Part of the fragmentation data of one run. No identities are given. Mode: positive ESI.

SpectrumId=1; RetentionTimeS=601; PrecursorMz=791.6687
m/z|intensità
124.9979|69
184.0732|999
185.0764|60
495.2988|47
496.3144|51
539.3016|36
787.5928|58
788.5984|42
789.5131|99
791.6611|99

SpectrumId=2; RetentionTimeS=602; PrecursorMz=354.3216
m/z|intensità
97.0478|109
113.0784|193
295.2826|270
313.2487|104
313.2922|586
314.2923|131
331.3028|999
332.3036|228
352.2899|106
354.3189|654

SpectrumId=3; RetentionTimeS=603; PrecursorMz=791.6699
m/z|intensità
125.0016|83
184.0732|999
185.0743|116
198.9752|40
495.2941|47
539.2949|51
540.2935|37
787.6086|41
789.5132|224
791.6608|107

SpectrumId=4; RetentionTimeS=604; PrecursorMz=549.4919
m/z|intensità
139.0744|156
161.0576|245
167.0704|141
179.0689|166
185.0827|111
207.0633|174
225.0748|153
437.2105|115
489.3211|121
549.4869|999

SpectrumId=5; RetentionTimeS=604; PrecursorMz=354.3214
m/z|intensità
99.0643|118
113.0773|143
295.2793|214
296.2836|127
313.2915|547
314.2960|123
331.3002|999
332.3037|373
333.3125|152
354.3166|305

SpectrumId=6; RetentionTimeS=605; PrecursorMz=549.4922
m/z|intensità
139.0736|100
167.0728|183
179.0668|86
185.0795|156
207.0630|84
225.0752|100
379.2169|82
437.2181|80
546.3759|204
549.4881|999

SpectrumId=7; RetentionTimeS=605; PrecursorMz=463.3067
m/z|intensità
253.0999|57
351.1829|54
457.9172|72
461.3021|51
463.3008|999

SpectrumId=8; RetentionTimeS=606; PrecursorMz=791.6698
m/z|intensità
125.0002|55
184.0741|999
185.0757|187
186.0811|55
495.2888|63
787.6005|69
788.5729|49
789.5161|173
789.6251|63
791.6621|206

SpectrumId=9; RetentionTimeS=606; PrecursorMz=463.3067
m/z|intensità
184.0776|38
351.1686|45
383.3321|43
461.3043|27
463.3026|999

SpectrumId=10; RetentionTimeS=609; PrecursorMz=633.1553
m/z|intensità
149.0652|421
227.0388|537
248.1301|526
353.3262|380
357.0634|485
371.1033|526
372.1009|999
373.0957|561
631.3982|777
631.4595|678

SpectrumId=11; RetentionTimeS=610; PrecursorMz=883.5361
m/z|intensità
513.1821|171
549.2507|495
550.2611|163
573.1963|204
591.2576|480
608.2648|238
609.2695|999
610.2730|645
627.5299|159
883.5300|371

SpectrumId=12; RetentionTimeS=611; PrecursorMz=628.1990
m/z|intensità
223.0642|512
225.0445|230
281.0502|316
285.0100|325
299.0637|318
355.0691|328
371.1013|999
372.0994|476
373.1003|320
445.1186|249

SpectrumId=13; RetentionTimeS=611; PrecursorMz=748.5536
m/z|intensità
184.0733|999
195.0015|205
352.2820|196
563.5362|459
564.5388|324
565.5425|158
744.4860|193
745.4970|269
746.6085|287
748.5447|324

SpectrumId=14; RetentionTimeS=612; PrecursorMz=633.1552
m/z|intensità
223.0635|75
266.9955|36
293.1760|52
301.0577|41
355.0675|56
357.0691|39
371.1012|68
373.0972|66
374.0976|52
633.1511|999

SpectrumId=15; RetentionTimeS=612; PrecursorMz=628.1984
m/z|intensità
223.0629|999
225.0452|341
285.0090|486
286.0117|269
299.0625|498
355.0701|711
359.0259|290
371.1010|988
372.1016|661
445.1205|339

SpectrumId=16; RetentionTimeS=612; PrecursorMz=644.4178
m/z|intensità
188.1350|184
234.1477|248
246.1471|222
256.1299|177
262.1458|220
280.1553|172
474.2810|236
534.3032|260
584.3871|500
644.4136|999

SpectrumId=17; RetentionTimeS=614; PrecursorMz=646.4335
m/z|intensità
207.1372|160
234.1475|174
320.1453|126
472.2689|215
474.2836|121
584.3966|167
585.3873|150
586.4105|163
644.4103|629
646.4311|999

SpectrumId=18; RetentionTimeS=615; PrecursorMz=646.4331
m/z|intensità
223.1013|199
234.1502|141
235.1484|138
262.1449|224
320.1443|150
337.1064|188
474.2802|141
584.3926|225
644.4133|887
646.4265|999

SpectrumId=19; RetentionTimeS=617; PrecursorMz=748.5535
m/z|intensità
184.0735|999
195.0023|134
477.3210|183
563.5376|386
564.5403|292
575.5020|139
744.4843|267
745.4926|356
746.4954|171
746.6055|246

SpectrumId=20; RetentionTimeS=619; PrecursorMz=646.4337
m/z|intensità
216.1377|135
234.1468|104
262.1431|174
280.1551|191
333.1713|105
414.2664|138
474.2789|189
586.4088|270
587.4066|132
646.4286|999

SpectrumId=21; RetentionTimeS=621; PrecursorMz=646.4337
m/z|intensità
216.1355|156
234.1472|146
244.1361|129
337.1068|230
414.2563|131
474.2835|197
526.3776|141
586.4004|221
644.4089|251
646.4288|999

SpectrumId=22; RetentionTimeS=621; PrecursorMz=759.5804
m/z|intensità
184.0734|921
185.0793|120
477.3131|86
478.3338|65
535.3192|103
577.5558|76
647.4500|288
648.4582|110
757.5114|110
759.5767|999

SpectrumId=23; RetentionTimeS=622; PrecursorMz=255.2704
m/z|intensità
97.1024|172
111.1155|59
112.1190|62
253.1616|52
253.2151|51
255.2686|999

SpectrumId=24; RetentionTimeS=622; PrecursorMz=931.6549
m/z|intensità
147.0688|66
365.1904|102
474.3493|82
477.3183|999
478.3217|340
479.3368|61
545.2551|65
560.4023|89
600.2021|86
929.5804|63

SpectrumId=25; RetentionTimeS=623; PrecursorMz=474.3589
m/z|intensità
135.0406|59
153.0552|70
171.0648|57
236.1271|34
250.1047|52
343.0488|30
362.2271|38
365.1884|72
417.2930|42
474.3552|999

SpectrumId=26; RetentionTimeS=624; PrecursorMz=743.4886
m/z|intensità
123.1169|85
184.0722|631
185.0768|87
195.0039|999
196.0053|112
313.2747|118
325.2424|78
549.4862|86
563.5374|155
743.4830|828

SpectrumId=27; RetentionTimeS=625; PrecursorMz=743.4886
m/z|intensità
184.0722|464
195.0027|867
318.1710|108
336.1801|110
355.2878|103
413.2635|102
549.4888|158
563.5414|200
573.4895|186
743.4824|999

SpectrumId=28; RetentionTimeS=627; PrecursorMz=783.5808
m/z|intensità
184.0719|290
301.1431|97
391.2823|135
392.2858|109
393.2966|999
394.3019|194
395.3019|40
413.2663|654
414.2682|281
415.2700|97

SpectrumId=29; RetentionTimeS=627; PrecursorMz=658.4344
m/z|intensità
246.1503|140
274.1430|173
292.1526|195
426.2609|106
486.2811|98
487.2767|76
546.2998|83
598.4110|107
655.3062|74
658.4288|999

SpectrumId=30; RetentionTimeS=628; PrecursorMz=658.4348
m/z|intensità
228.1398|65
246.1486|159
256.1320|92
274.1473|93
292.1530|173
314.1352|70
374.1576|67
486.2842|92
598.4066|121
658.4279|999

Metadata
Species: Cyanobacteria
Instrument: maXis
Preparation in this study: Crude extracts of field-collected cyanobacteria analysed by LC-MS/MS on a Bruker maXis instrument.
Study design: A crude extract library of field-collected marine cyanobacteria from Panama and the Red Sea, profiled by LC-MS/MS for natural product discovery. Each run is a different field collection, with no designed comparison between groups.
Sample: material: field-collected marine cyanobacteria crude extract; method: maXis LC-MS/MS
Dataset: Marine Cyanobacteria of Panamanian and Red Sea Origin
